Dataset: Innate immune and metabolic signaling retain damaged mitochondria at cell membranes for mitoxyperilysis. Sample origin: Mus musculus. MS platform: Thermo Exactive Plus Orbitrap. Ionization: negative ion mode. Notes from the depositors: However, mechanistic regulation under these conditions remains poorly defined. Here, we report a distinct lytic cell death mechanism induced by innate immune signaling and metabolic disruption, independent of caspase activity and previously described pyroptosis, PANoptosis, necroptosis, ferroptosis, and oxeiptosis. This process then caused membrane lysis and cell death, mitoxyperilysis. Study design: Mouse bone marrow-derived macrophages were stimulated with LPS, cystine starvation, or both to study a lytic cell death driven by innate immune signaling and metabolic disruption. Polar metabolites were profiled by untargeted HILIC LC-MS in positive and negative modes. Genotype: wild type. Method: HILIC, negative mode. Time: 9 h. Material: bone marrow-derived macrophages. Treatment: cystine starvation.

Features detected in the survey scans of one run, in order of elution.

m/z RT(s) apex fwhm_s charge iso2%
426.0298 1098 3.2e5 14 - -
171.0412 1098 2.7e5 9 - -
786.0076 1098 2.6e5 9 - -
826.9664 1098 2.5e5 9 - -
785.9658 1098 2.4e5 9 - -
590.0362 1098 2.0e5 9 - -
97.0268 1098 1.8e5 9 - -
455.1943 1098 1.6e5 7 - -
837.0267 1098 1.1e5 11 - -
146.0248 1098 1.0e5 14 - -
798.9652 1098 6.0e4 16 - -
662.1029 1101 1.1e6 9 - -
540.0529 1101 1.0e6 9 - -
691.0173 1101 9.0e5 16 - -
424.8888 1101 6.5e5 9 - -
744.1071 1101 6.5e5 9 - -
773.0208 1101 6.2e5 11 1 -
342.8859 1101 5.8e5 9 - -
98.9559 1101 5.7e5 7 - -
255.0595 1101 5.3e5 14 - -
337.0629 1101 5.1e5 14 - -
202.9409 1101 4.9e5 9 - -
684.0861 1101 4.1e5 9 - -
609.0109 1101 3.1e5 11 - -
419.0659 1101 3.1e5 11 - -
260.8825 1101 2.8e5 9 - -
323.0147 1101 2.8e5 7 - -
501.0686 1101 2.2e5 9 - -
662.9592 1101 2.0e5 14 - -
373.1915 1101 2.0e5 14 - -
808.0472 1101 1.9e5 9 - -
704.4629 1101 1.8e5 7 - -
612.0124 1101 1.6e5 11 - -
144.0246 1101 1.6e5 9 - -
140.9966 1101 1.4e5 14 - -
341.1090 1103 7.4e5 21 - -
652.0249 1103 7.2e5 14 - -
466.0355 1103 6.1e5 16 - -
644.0400 1103 5.3e5 9 - -
726.0438 1103 5.2e5 9 - -
339.0397 1103 4.9e5 11 - -
237.0913 1103 4.8e5 23 - -
158.0254 1103 3.9e5 9 - -
426.0221 1103 3.8e5 21 - -
488.0171 1103 3.2e5 12 - -
562.0356 1103 3.1e5 9 - -
583.0730 1103 2.4e5 11 - -
125.0245 1103 1.5e5 7 - -
171.1028 1103 7.1e4 28 - -
621.0261 1103 5.7e4 23 - -
401.1300 1105 9.8e5 21 - -
225.0992 1105 8.6e5 9 - -
570.0212 1105 6.7e5 16 1 -
734.0288 1105 5.6e5 14 - -
161.0568 1105 4.9e5 9 - -
243.0597 1105 4.7e5 9 - -
548.0376 1105 4.4e5 14 - -
816.0319 1105 3.3e5 12 - -
91.6325 1105 3.2e5 25 - -
272.1726 1105 2.6e5 12 - -
483.1324 1105 2.5e5 16 - -
215.0328 1105 2.4e5 9 - -
898.0361 1105 2.4e5 12 - -
765.5385 1105 2.0e5 9 - -
363.0479 1105 1.8e5 12 - -
724.5350 1105 1.7e5 14 - -
847.5414 1105 1.6e5 9 - -
147.9465 1105 1.3e5 16 - -
385.0730 1105 6.4e4 16 - -
582.0051 1108 1.2e6 9 - -
210.0285 1108 1.1e6 9 - -
417.9986 1108 1.1e6 9 - -
314.0135 1108 1.1e6 9 - -
500.0012 1108 1.0e6 12 - -
664.0090 1108 8.6e5 9 1 -
396.0165 1108 8.4e5 9 - -
746.0123 1108 6.5e5 7 - -
335.9954 1108 6.4e5 9 - -
307.1024 1108 3.4e5 9 - -
448.0040 1108 2.9e5 21 - -
423.1118 1108 2.8e5 19 - -
221.0667 1108 2.8e5 19 - -
611.9756 1108 2.6e5 19 - -
806.5389 1108 2.6e5 9 - -
88.0402 1108 2.2e5 7 - -
377.0860 1108 1.1e5 14 - -
260.0886 1110 4.1e5 9 - -
303.0697 1110 4.0e5 21 - -
82.0031 1110 3.8e5 30 - -
828.0157 1110 3.2e5 12 - -
112.0517 1110 2.2e5 9 - -
118.9516 1110 7.2e4 12 - -
385.0168 1110 6.5e4 12 - -
374.0058 1110 6.2e4 14 - -
198.9755 1112 8.6e5 104 - -
692.9761 1112 5.8e5 42 1 -
140.9728 1112 2.8e5 37 - -
783.0291 1112 2.7e5 35 - -
800.0532 1112 1.7e5 16 - -
80.9251 1112 1.4e5 90 - -
